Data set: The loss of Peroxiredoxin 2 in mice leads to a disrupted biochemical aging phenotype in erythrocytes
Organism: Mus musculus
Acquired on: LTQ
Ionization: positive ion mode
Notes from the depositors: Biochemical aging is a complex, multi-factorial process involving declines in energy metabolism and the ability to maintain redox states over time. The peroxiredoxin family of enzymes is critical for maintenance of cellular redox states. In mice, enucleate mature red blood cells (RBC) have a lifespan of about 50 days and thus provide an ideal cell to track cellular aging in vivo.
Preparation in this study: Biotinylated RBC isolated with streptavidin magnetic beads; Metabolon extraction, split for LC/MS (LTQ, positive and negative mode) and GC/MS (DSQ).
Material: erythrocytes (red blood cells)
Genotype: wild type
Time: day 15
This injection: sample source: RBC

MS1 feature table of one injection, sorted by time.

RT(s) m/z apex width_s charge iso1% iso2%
214 436.8 1.8e4 2 - - -
214 337.1 1.8e4 3 - - -
214 332.1 1.4e4 5 - - -
214 310.1 1.4e4 3 - - -
214 398.4 1.3e4 3 - - -
214 340.2 1.3e4 3 - - -
214 365.1 1.0e4 2 - - -
215 134.2 4.5e4 4 - - -
215 289.0 3.1e4 2 - - -
215 307.0 2.1e4 2 - - -
215 422.2 1.8e4 4 - - -
215 281.1 1.7e4 5 - - -
215 357.4 4.3e4 2 - - -
215 297.9 3.2e4 2 - - -
215 310.9 2.3e4 2 - - -
215 306.4 1.7e4 5 - - -
215 291.1 1.6e4 4 - - -
215 282.1 1.2e4 3 - - -
215 412.5 1.2e4 4 - - -
215 107.2 1.2e4 39 - - -
215 316.9 1.0e4 3 - - -
215 399.3 1.0e4 11 - - -
215 486.2 9.9e3 1 - - -
215 333.0 9.0e3 3 - - -
215 334.3 8.3e3 7 - - -
215 164.1 5.0e4 67 - - -
215 364.2 4.3e4 2 - - -
215 137.2 2.2e4 10 - - -
215 265.1 1.5e4 6 - - -
215 463.4 8.2e3 2 - - -
216 141.2 1.4e4 23 - - -
216 413.5 1.1e4 3 - - -
216 156.4 9.9e3 4 - - -
216 387.6 8.4e3 6 - - -
216 105.1 1.3e4 52 - - -
217 327.2 2.2e4 2 - - -
217 100.2 4.0e4 76 - - -
217 410.3 2.2e4 5 - - -
217 343.2 1.6e4 3 - - -
217 305.2 1.4e4 2 - - -
217 344.2 1.1e4 3 - - -
217 328.2 1.1e4 3 - - -
217 810.6 8.0e3 3 - - -
218 413.2 9.9e3 3 - - -
219 189.2 3.4e4 4 - - -
219 412.1 1.9e4 2 - - -
219 378.1 1.2e4 2 - - -
219 379.2 3.0e4 2 - - -
219 740.2 1.2e4 3 1 20 -
219 370.5 1.2e4 3 - - -
220 386.3 3.0e4 2 - - -
220 145.1 1.8e4 18 - - -
220 162.1 1.7e4 38 - - -
220 811.8 1.2e4 5 - - -
220 388.2 7.7e3 8 - - -
221 409.0 1.6e4 3 - - -
221 363.0 8.1e3 3 - - -
222 359.9 2.0e4 2 - - -
222 365.2 8.9e3 2 - - -
222 409.9 1.7e4 5 - - -
223 319.1 2.7e4 2 - - -
223 412.7 1.5e4 3 - - -
223 401.4 4.8e4 2 1 21 20
223 176.1 2.8e4 53 - - -
223 345.2 9.6e3 11 - - -
223 408.3 3.7e4 2 - - -
223 329.9 3.2e4 4 - - -
223 410.6 2.9e4 5 - - -
223 378.1 1.1e4 3 - - -
223 404.5 1.0e4 2 - - -
223 462.3 9.4e3 3 - - -
224 409.5 1.8e4 4 - - -
224 367.2 8.2e3 9 - - -
224 411.5 6.8e4 6 - - -
224 159.1 2.6e4 38 - - -
224 326.3 1.2e4 6 - - -
224 393.3 8.3e3 3 - - -
225 124.1 6.9e4 75 - - -
225 143.2 2.3e4 17 - - -
225 413.0 1.3e4 6 - - -
225 390.4 9.5e3 6 - - -
225 160.2 2.7e4 5 - - -
226 416.2 7.7e3 3 - - -
226 240.1 4.8e4 2 - - -
226 321.2 4.1e4 2 - - -
226 423.2 2.9e4 2 - - -
226 257.0 2.0e4 5 - - -
226 263.1 1.2e4 7 - - -
226 423.9 1.4e4 2 - - -
226 414.7 8.8e3 4 - - -
226 320.2 8.5e3 3 - - -
227 430.2 2.5e4 2 - - -
227 430.9 1.2e4 3 - - -
227 121.2 1.6e4 34 - - -
228 462.1 1.2e4 3 - - -
228 101.2 5.0e4 2 - - -
228 163.1 3.9e4 6 - - -
228 133.1 2.2e4 74 - - -
228 132.2 1.6e4 37 - - -
228 118.2 1.5e4 37 - - -
228 125.2 1.2e4 37 - - -
228 378.0 3.7e4 2 1 26 18
228 361.2 1.2e4 3 - - -
228 360.2 1.1e4 2 - - -
228 362.2 7.8e3 2 - - -
229 259.1 2.5e4 2 - - -
229 377.0 2.3e4 2 - - -
229 319.0 2.3e4 2 - - -
229 376.0 2.0e4 3 - - -
229 381.2 8.3e3 3 - - -
229 341.2 8.0e3 3 - - -
229 359.2 8.0e3 6 - - -
229 445.3 3.3e4 2 1 34 -
229 410.1 1.6e4 7 - - -
230 452.3 2.9e4 2 1 47 -
230 434.2 1.5e4 2 1 38 28
230 444.2 1.1e4 2 - - -
230 810.5 8.5e3 2 - - -
230 454.8 1.2e4 5 - - -
230 390.4 9.7e3 3 - - -
231 432.2 1.1e4 2 - - -
231 458.2 1.2e4 2 - - -
232 243.1 1.6e4 6 - - -
232 467.3 2.7e4 3 - - -
232 412.5 1.4e4 5 - - -
232 805.6 7.7e3 3 - - -
233 458.9 1.0e4 2 - - -
233 228.0 2.7e4 2 - - -
233 474.9 1.9e4 4 - - -
233 474.2 1.6e4 2 - - -
234 319.0 1.8e4 2 - - -
234 154.2 8.7e3 19 - - -
234 284.2 1.3e4 38 - - -
234 812.0 1.0e4 6 1 45 -
234 383.2 2.0e4 3 - - -
234 384.2 9.1e3 4 - - -
235 242.1 2.6e4 3 - - -
235 211.1 3.9e4 3 - - -
235 312.2 1.2e4 28 - - -
236 489.3 2.7e4 2 1 23 -
236 496.3 2.7e4 2 - - -
236 435.4 7.9e3 3 - - -
236 244.2 3.6e4 2 - - -
236 410.4 2.4e4 2 - - -
236 413.3 1.1e4 5 - - -
236 126.2 9.0e3 23 - - -
236 398.1 8.0e3 11 - - -
236 303.2 2.0e4 2 - - -
236 326.3 1.9e4 3 - - -
236 346.2 1.3e4 9 - - -
236 261.1 9.4e3 5 - - -
237 301.2 3.1e4 2 - - -
237 321.0 2.8e4 2 - - -
237 319.9 2.6e4 2 - - -
237 302.2 2.4e4 2 - - -
237 412.4 1.8e4 2 - - -
237 322.1 1.5e4 4 - - -
237 318.1 1.3e4 8 - - -
237 318.9 4.8e4 2 - - -
237 425.4 1.2e4 3 - - -
238 172.3 4.4e4 37 - - -
238 434.1 1.3e4 7 - - -
238 277.1 9.0e3 10 - - -
238 227.1 3.6e4 3 - - -
238 221.9 3.2e4 3 - - -
238 511.4 3.0e4 2 1 21 -
238 518.3 2.8e4 3 1 17 -
238 503.0 9.6e3 4 - - -
238 416.3 9.5e3 7 - - -
238 510.1 8.8e3 4 - - -
238 471.1 7.4e4 2 1 20 -
238 518.7 1.7e4 3 - - -
238 138.2 1.4e4 32 - - -
238 238.1 1.2e4 3 - - -
238 509.6 1.1e4 3 1 31 -
238 805.3 8.5e3 2 - - -
238 375.2 7.7e3 2 - - -
239 186.1 7.4e4 33 - - -
239 366.2 1.3e4 2 - - -
239 377.1 1.1e4 3 - - -
239 411.4 4.5e4 12 - - -
239 338.2 8.0e3 3 - - -
240 334.1 8.5e3 8 - - -
240 230.1 2.7e4 6 - - -
240 333.0 1.5e4 2 - - -
240 390.4 1.0e4 8 - - -
240 540.0 9.5e3 2 - - -
240 400.2 8.1e3 3 - - -
240 526.1 7.7e3 3 1 43 -
241 533.4 2.9e4 2 1 22 -
241 331.1 1.7e4 3 - - -
241 476.3 1.1e4 7 - - -
241 261.1 8.8e3 13 - - -
241 103.2 3.2e4 117 - - -
241 540.5 2.4e4 2 - - -
241 409.2 1.3e4 11 - - -
241 340.3 7.7e3 14 - - -
241 412.8 1.7e4 10 - - -
241 341.2 9.0e3 3 - - -
241 475.4 7.8e3 6 - - -
